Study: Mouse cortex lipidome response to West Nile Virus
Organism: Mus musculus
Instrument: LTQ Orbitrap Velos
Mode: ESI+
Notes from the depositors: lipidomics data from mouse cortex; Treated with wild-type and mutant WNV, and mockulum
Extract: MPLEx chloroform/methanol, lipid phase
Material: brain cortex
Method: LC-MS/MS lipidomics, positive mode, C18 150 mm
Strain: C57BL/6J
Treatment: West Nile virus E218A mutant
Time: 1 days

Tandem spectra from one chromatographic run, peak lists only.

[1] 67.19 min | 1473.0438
big peaks: 575.5963,849.5096,850.6851,871.5900,872.6299,873.5995,875.5089,876.5537,895.4882,896.6086,897.4929,898.4813,899.5719,924.5822

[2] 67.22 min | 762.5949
big peaks: 184.0184 | small peaks: 184.9857,186.0715,478.4803,524.4668,719.4535,744.0049,744.7860,745.6135

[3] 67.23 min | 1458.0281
big peaks: 852.5890,853.5626,878.6277,879.5742 | mid-size peaks: 578.6599,579.5425,605.5594,606.4758,851.3846,854.4259,880.6084,1249.3840,1414.7446,1439.8599

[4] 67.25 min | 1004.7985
big peaks: 416.4626,766.5978,857.4862,985.9709,986.8342,995.3835 | mid-size peaks: 371.4412,491.5987,580.1372,614.6202,654.7653,723.8989,820.8993,965.2286

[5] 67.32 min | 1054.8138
big peaks: 995.5636,1036.8881 | mid-size peaks: 528.3849,686.7362,729.6565,750.6171,768.6416,939.7811,993.7156,996.8043,1020.0206,1022.0765,1031.6379,1040.2340

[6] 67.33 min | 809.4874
big peaks: 629.6941,647.7861 | mid-size peaks: 435.4704,628.5734,750.7025,766.9803,773.7893,791.7183 | small peaks: 526.5938,527.5540,570.5360,646.7114,666.8525,763.8972

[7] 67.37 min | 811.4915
big peaks: 417.4485,435.5133,436.4885,437.4747,794.5804 | mid-size peaks: 184.1688,340.0137,341.0367,418.4868,419.5036,631.7430,751.6448,752.6002,793.9042

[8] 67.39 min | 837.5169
big peaks: 652.5974 | mid-size peaks: 566.4099,778.7826,794.7458,819.3066,820.3447 | small peaks: 527.2891,581.3800,631.3990,738.9897,739.7115,777.9658,804.7494,812.0024

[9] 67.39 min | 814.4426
big peaks: 184.0730,673.5156,814.4443 | mid-size peaks: 120.9658,164.0078,423.3823,651.5320 | small peaks: 185.0777,207.9964,253.3168,408.0662,592.8387,691.5305,771.4958

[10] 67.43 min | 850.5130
big peaks: 276.1409,508.5785,576.8025,670.7155,711.7772,831.9058,833.3473 | mid-size peaks: 409.2750,585.2692,589.4578,694.7910,708.6604,817.8024

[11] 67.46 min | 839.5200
big peaks: 184.0531,611.5189,656.4255,677.7391,703.7037,780.6930,795.8638,798.0553,820.9700 | mid-size peaks: 414.3591,517.3475,654.4954,659.3951,792.5936

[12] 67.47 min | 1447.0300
big peaks: 871.5795 | mid-size peaks: 575.6178,850.4460,853.5443,854.5504,896.5750,897.9159,898.5403,900.5203,1189.5852,1321.2587,1404.0474,1428.2733,1429.3452

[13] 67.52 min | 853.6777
big peaks: 579.7107,835.7129 | mid-size peaks: 260.9513,434.4434,569.4860,659.3495,755.6649,795.4474

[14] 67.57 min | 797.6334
big peaks: 197.0807,198.0840,797.6345 | small peaks: 95.0855,109.1013,121.1013,123.1168,135.1167,149.1324,161.1329,163.1476,199.0860,765.6087,766.6187

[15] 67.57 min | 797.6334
big peaks: 196.9955,617.7816,765.5703 | mid-size peaks: 198.0273,199.0767,587.6718,601.5562,635.6876,647.6500,659.6403,715.5131,741.6499,766.8057,779.7686

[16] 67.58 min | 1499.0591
big peaks: 274.9688 | mid-size peaks: 95.0852,256.9578,278.9395,1298.4060,1403.3267 | small peaks: 274.7290,575.4984,603.5379,725.3237,856.3742,1157.4348,1296.6329,1401.9634

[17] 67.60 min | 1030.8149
big peaks: 569.6415,766.7040,970.7430,1000.9233,1012.0625,1012.9025 | mid-size peaks: 505.8195,759.9390,803.1653,812.4440,942.0883,995.2976,1002.0345,1013.6594

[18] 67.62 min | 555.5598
big peaks: 473.5159,482.4042,483.4222,496.5972,499.4196,537.4039,538.9271 | mid-size peaks: 135.1154,253.2145,301.2950,401.2904,414.3200,513.5253,550.2017

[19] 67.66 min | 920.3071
big peaks: 149.0446,221.0839,225.0425,239.0944,299.0612 | mid-size peaks: 167.0551,281.0506,295.1025,355.0688,369.1207 | small peaks: 207.0322,209.0114,227.0213,285.0090

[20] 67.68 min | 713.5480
big peaks: 197.0132,411.3095,412.4307,439.4235,440.3449,552.5662,579.5763,580.6138,695.6566,696.6908 | mid-size peaks: 468.4285,551.6553,681.4886,694.9408

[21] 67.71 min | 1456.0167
big peaks: 851.5864,852.5332,853.4960,877.5117,878.4966,879.5151 | mid-size peaks: 577.5751,578.6165,603.5377,604.6635,605.6437,880.5011 | small peaks: 579.6343,854.4523

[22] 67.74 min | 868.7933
big peaks: 783.7294,850.8857 | mid-size peaks: 353.4265,383.2570,683.6451,685.5192,760.5984,767.4353,795.5222,807.1144,810.5554,830.7501,841.0015,852.7153

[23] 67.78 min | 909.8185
big peaks: 630.3026,657.2725,892.0337 | mid-size peaks: 605.3425,614.6755,648.7047,710.8314,799.8798,811.6178,851.7812,867.1265,877.8535,881.2224,892.9187

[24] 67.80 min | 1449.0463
big peaks: 599.6196,824.5511,847.6388,849.4568,850.5867,851.5767,852.6508,871.5579,872.5734,873.5280,874.5454,899.6549,900.6071,1430.4871

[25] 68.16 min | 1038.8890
big peaks: 577.5178,975.9520,1003.9534,1021.1292 | mid-size peaks: 313.3198,339.3398,341.3347,427.2791,567.6533,630.4742,898.0803,980.8549,1020.1458,1022.2755

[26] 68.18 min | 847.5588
big peaks: 339.4196,395.4601,423.3943 | mid-size peaks: 353.3300,381.6763,409.4642,479.4117,507.4601,563.3477,573.7274,594.4823,595.3664,635.4099,829.3604

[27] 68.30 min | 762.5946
big peaks: 183.9998 | small peaks: 184.9901,186.0678,378.3799,524.4294,577.6091,621.5809,719.4491,744.7112,745.6647

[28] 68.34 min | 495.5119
big peaks: 439.2497 | mid-size peaks: 243.2486,285.2413,299.2773,313.2871,327.3556,341.3539,355.3934,369.3527,383.4120,397.4126,411.4239,440.2533,475.5367

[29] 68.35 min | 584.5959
big peaks: 417.5029,525.7728,566.5419 | mid-size peaks: 249.1973,285.2337,289.1758,364.3070,384.3032,388.3703,433.2521,496.2902,557.8901,567.4222,578.3687

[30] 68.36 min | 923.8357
big peaks: 649.6036,743.7731,904.9156,906.0891 | mid-size peaks: 363.2438,458.9829,541.8151,598.9197,650.5665,667.7163,719.9822,834.8032,860.8508,861.9934

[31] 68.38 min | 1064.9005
big peaks: 1001.9180,1029.0457,1047.1464 | mid-size peaks: 595.6804,648.8549,651.6556,665.7882,964.2354,973.4459,976.9698,1005.9906,1021.0970,1021.8594,1047.9904

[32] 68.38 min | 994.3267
big peaks: 149.0447,221.0840,225.0427,239.0946 | mid-size peaks: 167.0553,222.0842,226.0427,240.0950,281.0504,282.0513,295.1025,299.0613,300.0618,355.0701

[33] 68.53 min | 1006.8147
big peaks: 988.9738 | mid-size peaks: 264.2531,265.2180,562.8794,587.8920,873.7793,949.8751,961.0692,963.0804,968.1531,970.0677,971.0607,987.8661,990.1030

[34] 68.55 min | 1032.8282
big peaks: 264.2109,265.3103,612.6155,613.6693,614.7650,972.7505 | mid-size peaks: 615.7462,630.6909,631.7362,728.6642,891.0369,1013.9958,1014.7914,1015.9734

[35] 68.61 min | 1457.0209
big peaks: 851.6238,853.6288,854.6057,878.6089,879.5748,880.6556,881.5454,1439.8030 | mid-size peaks: 578.7840,579.6848,604.6144,605.6394,852.5812,1398.5406

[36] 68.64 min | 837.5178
big peaks: 446.4847,464.4863 | mid-size peaks: 339.9831,463.5470,653.5864,761.6583,791.5708,821.4171 | small peaks: 341.1096,447.1925,651.6771,779.5681,792.2013,820.1982

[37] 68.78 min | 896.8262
big peaks: 615.2853,641.4429,644.2668,834.4022,836.7312,839.1284,841.0642,851.0618,861.5195,878.9955,883.1140,887.7817 | mid-size peaks: 811.7313,868.6061

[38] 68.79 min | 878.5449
big peaks: 604.6478,860.9792 | mid-size peaks: 275.0088,481.4726,487.2670,595.1022,599.7086,603.6039,615.7026,762.9617,834.7955,836.9786,849.5236,850.9847

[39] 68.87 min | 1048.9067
big peaks: 602.6311,620.7347,1031.0157 | mid-size peaks: 267.2700,411.3024,429.5050,430.3080,576.6970,603.5579,604.7029,630.6312,721.6411,921.8524,1012.5435

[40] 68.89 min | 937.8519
big peaks: 685.3768,919.6493 | mid-size peaks: 348.2558,499.5395,513.5734,542.5421,629.6350,655.5953,694.6508,804.6906,846.7317,879.8265,904.0406,907.7483

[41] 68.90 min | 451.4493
big peaks: 397.3743 | mid-size peaks: 377.4108,433.3875 | small peaks: 111.0971,141.1075,181.0784,247.1548,279.2469,289.2235,301.3369,379.3576,398.4006,405.7074,434.2943

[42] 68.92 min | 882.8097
big peaks: 594.2819,599.6871,601.5741,750.7971,797.8784,845.3744,847.0360,851.9976,853.1888,854.2974,863.8759,864.9744,865.9037 | mid-size peaks: 748.7213

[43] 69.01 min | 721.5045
big peaks: 184.0134,255.1306,256.1953,473.4979,580.6286,595.2993,623.7097,648.6637,661.5020,685.6494,703.5957,704.5178 | mid-size peaks: 578.5690,702.6398

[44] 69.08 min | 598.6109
big peaks: 311.1908,313.1457,413.2986,459.3068,500.4026,543.4651,554.7240,556.6229,568.9672,580.6221,581.8322 | mid-size peaks: 239.2401,456.3547,577.9455

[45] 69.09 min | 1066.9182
big peaks: 1007.3883,1048.9259 | mid-size peaks: 325.0987,427.4240,807.1335,965.1167,979.3915,1003.8979,1005.1101,1049.9443 | small peaks: 738.7147,764.7198,796.8629,1008.1456

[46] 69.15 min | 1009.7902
big peaks: 184.0730 | mid-size peaks: 185.0764,186.0773 | small peaks: 124.9994,149.8150,423.1044,536.4534,605.1130,678.5529,784.8085,827.9009,935.2042,965.0624

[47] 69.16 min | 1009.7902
big peaks: 991.1846,992.1140 | mid-size peaks: 608.5889,880.1970,947.2142,949.2008,949.8512,953.6818,963.1432,964.2174,973.1923,974.2874,990.3950,993.0032

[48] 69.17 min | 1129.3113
big peaks: 281.1141,355.0970,356.2654,429.1638,430.1146,431.2045,1070.7622,1071.8197,1113.1971 | mid-size peaks: 340.9083,357.1151,401.0339,503.0776,1091.9517

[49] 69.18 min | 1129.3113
big peaks: 354.9890,356.0046,429.1550,430.0677 | mid-size peaks: 266.9823,280.9941,340.9479,503.1341,504.0974,578.0251,1069.8583,1096.1559,1111.1178,1112.2245

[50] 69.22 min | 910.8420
big peaks: 603.5228,704.7808,775.0647,851.4352,868.9930,892.8413,894.0100 | mid-size peaks: 582.1996,627.5645,630.6212,655.3387,741.8329,847.9713,850.4490

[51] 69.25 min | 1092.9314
big peaks: 1057.8069,1075.1406,1075.8735 | mid-size peaks: 325.2812,437.4291,493.5244,521.5859,630.7302,837.0021,1013.0184,1034.9401,1049.2087,1065.6145,1074.1112

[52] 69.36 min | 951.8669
big peaks: 621.5336,622.5260,623.5885,646.5443,647.5815,694.4949 | mid-size peaks: 645.6155,693.5862,695.6211,696.6797,934.0020 | small peaks: 624.6843,648.5828,934.8640

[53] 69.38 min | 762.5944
big peaks: 183.9674 | small peaks: 184.9748,186.0619,378.2889,477.6590,524.4109,621.5802,719.4331,744.8512,745.5935

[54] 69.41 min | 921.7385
big peaks: 575.6437,576.5563,904.8413 | mid-size peaks: 574.5882,592.5618,600.6663,621.6063,622.6049,806.8816,866.0009,886.0579,902.8550,903.8567 | small peaks: 535.5721

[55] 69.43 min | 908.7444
big peaks: 283.3116,311.3447,430.0662,625.8676,626.6008,643.4313,655.6136,656.5443,682.6587,811.8597,832.0205,867.0204,890.0714,890.7393

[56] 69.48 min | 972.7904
big peaks: 625.5843,626.6477,627.6407,651.7077,955.9291

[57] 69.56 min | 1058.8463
big peaks: 264.2123,612.6520,1058.8369 | mid-size peaks: 614.6444,630.7310,925.8726 | small peaks: 429.3758,613.7035,640.7324,651.6992,710.7581,806.5940,820.7778,1040.8312

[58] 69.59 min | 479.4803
big peaks: 425.4302 | mid-size peaks: 405.3609,426.4537 | small peaks: 199.1537,209.1677,223.1545,251.1807,265.2819,387.4270,389.3976,406.4968,407.4297,461.3900,462.3484

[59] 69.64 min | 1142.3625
big peaks: 294.9870,369.1442,370.1409,1125.1116 | mid-size peaks: 281.0337,282.0506,296.1209,749.2482,1003.0260,1092.1428,1100.0311,1100.8668,1102.1934,1126.1583

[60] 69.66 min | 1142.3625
big peaks: 280.9358,295.0534,369.0356,1099.2369,1102.1490,1124.0769 | mid-size peaks: 1024.3151,1038.1320,1082.1228,1087.4840,1091.9434,1100.0629,1101.1278,1125.4193

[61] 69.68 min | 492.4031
big peaks: 436.4020,474.4131,475.9142 | mid-size peaks: 149.1237,157.0963,173.1538,204.1309,239.9606,265.0770,271.1282,398.7319,422.1582,427.5180,438.4527

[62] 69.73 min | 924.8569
big peaks: 621.5002,622.4863,669.5095 | mid-size peaks: 597.5133,598.6322,645.4842,670.5078 | small peaks: 351.2077,599.5105,623.5241,643.5322,646.5070,673.2728,908.0568

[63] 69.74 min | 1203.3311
big peaks: 281.0960,341.0211,355.1555,429.1024,430.1201,431.1551,504.1484,1052.0378,1171.1643,1186.2820 | mid-size peaks: 282.1448,356.2015,503.2503,1187.2953

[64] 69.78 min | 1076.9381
big peaks: 630.6555,648.7633,1076.9335 | mid-size peaks: 264.2107,267.1833,411.2962,429.3616,602.5947,632.7363,1017.8901,1029.8331,1059.1753 | small peaks: 618.6224,631.5164

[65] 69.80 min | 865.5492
big peaks: 473.4797,491.5214 | mid-size peaks: 848.4822 | small peaks: 291.3251,319.3708,340.0554,361.3181,389.4689,403.4254,490.2116,609.2749,724.9852,827.8057,847.7101

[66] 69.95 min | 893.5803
big peaks: 507.5148,810.6038,821.9619,833.1589,838.9901,848.9977,875.1533,875.8716 | mid-size peaks: 563.2056,610.8715,613.8004,793.6801,865.0702,868.0701

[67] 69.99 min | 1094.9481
big peaks: 1077.2554 | mid-size peaks: 795.8612,834.5140,897.9755,962.0630,995.0465,1007.0474,1031.8680,1033.3280,1034.7166,1035.7679,1036.9430,1076.5308,1078.2008

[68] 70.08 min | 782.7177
big peaks: 184.0729 | mid-size peaks: 146.9815,264.2680,577.5181,599.5003 | small peaks: 95.0855,124.9993,252.2675,282.2784,509.4553,523.4693,537.4853,602.5865,723.4929

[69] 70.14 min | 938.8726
big peaks: 199.1683,241.2153,451.4520,479.4780,507.5143 | mid-size peaks: 171.1023,171.1379,184.0745,193.9456,363.3226,519.3994,614.3954,703.2141,733.3138

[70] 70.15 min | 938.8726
big peaks: 474.9752,630.6438,631.7386,655.5776,880.0826,920.0404,921.0071 | mid-size peaks: 657.5630,684.5021,892.8707,894.8564,902.9720,922.0232,935.9624

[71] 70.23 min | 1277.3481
big peaks: 340.9598,355.0032,429.0862 | mid-size peaks: 281.0857,282.0648,356.0623,356.9840,430.0493,431.0665,503.1508,504.1368,505.1682,1245.2948,1260.2175

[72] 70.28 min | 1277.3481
big peaks: 280.9381,340.9365,354.9921,356.0763,429.0464,430.0444,503.0351,503.9961,1259.9183 | mid-size peaks: 341.9951,415.0248,577.1669,1243.8529,1244.4808

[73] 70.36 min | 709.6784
big peaks: 664.6033 | mid-size peaks: 663.7303,691.7322,692.6819 | small peaks: 264.3179,589.4946,608.4197,649.5463,650.5286,651.4601,665.6323,673.5569,674.6796,691.0251

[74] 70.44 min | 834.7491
big peaks: 834.7471 | small peaks: 184.1096,212.1720,298.2934,505.3957,550.6078,581.5979,589.4461,622.4578,627.6199,748.6312,775.6859,802.0251,814.0293

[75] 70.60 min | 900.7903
big peaks: 578.5493,579.5499,883.8004 | mid-size peaks: 577.5797,600.5466,601.5318,626.5535,627.5849,883.0579 | small peaks: 287.1821,288.2024,599.5283,865.7097,884.4425

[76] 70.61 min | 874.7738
big peaks: 552.6093,553.5839,575.5564,601.6337,857.7457 | mid-size peaks: 551.5497,600.5685,603.6128 | small peaks: 288.1769,313.3856,554.9881,599.6385,814.8052,839.7139

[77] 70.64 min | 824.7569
big peaks: 524.4788,550.5265,551.4865,552.5076,553.5085 | mid-size peaks: 523.4843,525.5616,549.5652,578.6255,579.6296,644.5913,807.8104 | small peaks: 806.7334,808.7842

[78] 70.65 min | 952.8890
big peaks: 649.5994,669.5805 | mid-size peaks: 697.7031,934.0524,934.9496 | small peaks: 585.6208,619.4100,622.4526,623.5380,867.8289,906.4104,916.8690,922.3395,925.0377

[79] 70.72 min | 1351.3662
big peaks: 340.9831,355.1254,429.1498,430.1459,504.5753,915.7533,1079.0764,1080.6411,1260.1049,1290.3453,1292.0616,1295.2970,1304.6686,1334.1608

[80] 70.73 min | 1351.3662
big peaks: 355.0844,430.2257,1291.5293,1333.2469,1334.3055 | mid-size peaks: 429.0695,549.1721,983.0320,1091.1110,1273.3782,1288.3761,1290.4431,1294.0544,1317.2629

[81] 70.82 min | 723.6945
big peaks: 364.2563,599.5385,681.5266,705.5646,706.6147 | mid-size peaks: 625.5922,626.6154,649.5314,663.6001,664.5730,678.7614,679.4816,688.7013,707.6031

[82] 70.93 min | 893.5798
big peaks: 636.7090,637.5388,651.6041,675.5192,835.7311,855.2061,857.0059,875.3569 | mid-size peaks: 557.3456,597.5023,622.4977,639.5250,832.6698,876.0693

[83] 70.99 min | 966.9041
big peaks: 683.5768,686.5753,709.4209,710.4111,948.5887,949.6805 | mid-size peaks: 415.1861,416.2191,576.5829,684.5343,685.5414,712.5646,879.5796,906.6233

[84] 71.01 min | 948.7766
big peaks: 381.1735,571.2275,612.6326,761.1547,832.7147,861.1851,907.0199,911.7451,912.7981,922.1373,930.3378,931.0359,934.7910 | mid-size peaks: 325.3353

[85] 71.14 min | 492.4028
big peaks: 139.0951,155.1009,211.1843,240.1306,281.0074,367.2813,394.4124,437.2787,474.9105 | mid-size peaks: 149.0880,350.3652,399.4457,408.2729,480.2929

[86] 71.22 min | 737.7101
big peaks: 184.0729,185.0767,186.0771 | small peaks: 95.0851,109.1012,123.1171,124.9996,143.1420,400.8305,425.2226,456.8989,630.4207,687.7792,719.7482

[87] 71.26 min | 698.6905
big peaks: 311.3564,312.3227,424.4504,438.4436,452.5267,453.4948,480.4152,481.5717,639.4172,680.9417,681.8150,682.7876 | mid-size peaks: 270.2759,283.2978

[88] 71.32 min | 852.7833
big peaks: 552.5642,553.5496,578.5614,579.5166 | mid-size peaks: 551.5565,577.5887,835.7704 | small peaks: 550.7194,554.3797,580.3993,581.5565,607.5922,834.7622,852.7844

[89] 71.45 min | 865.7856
big peaks: 438.3907,481.1808,508.4981,535.5804,644.1108,782.7242,807.4937,816.8840,848.8970,849.8392 | mid-size peaks: 628.6195,794.8618,821.8401,851.1432

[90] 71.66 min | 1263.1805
big peaks: 1245.4215,1246.1438 | mid-size peaks: 627.8467,984.0458,989.9585,1175.4561,1203.3325,1206.1219,1217.2812,1220.5107,1226.4691,1233.9735,1246.9141,1251.4373

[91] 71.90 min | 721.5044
big peaks: 351.3996,352.3198,538.1065 | mid-size peaks: 366.2922,367.3080,381.3712,382.3513,547.5742,548.4330,591.8989,595.6339,680.0485,703.3555,704.3297
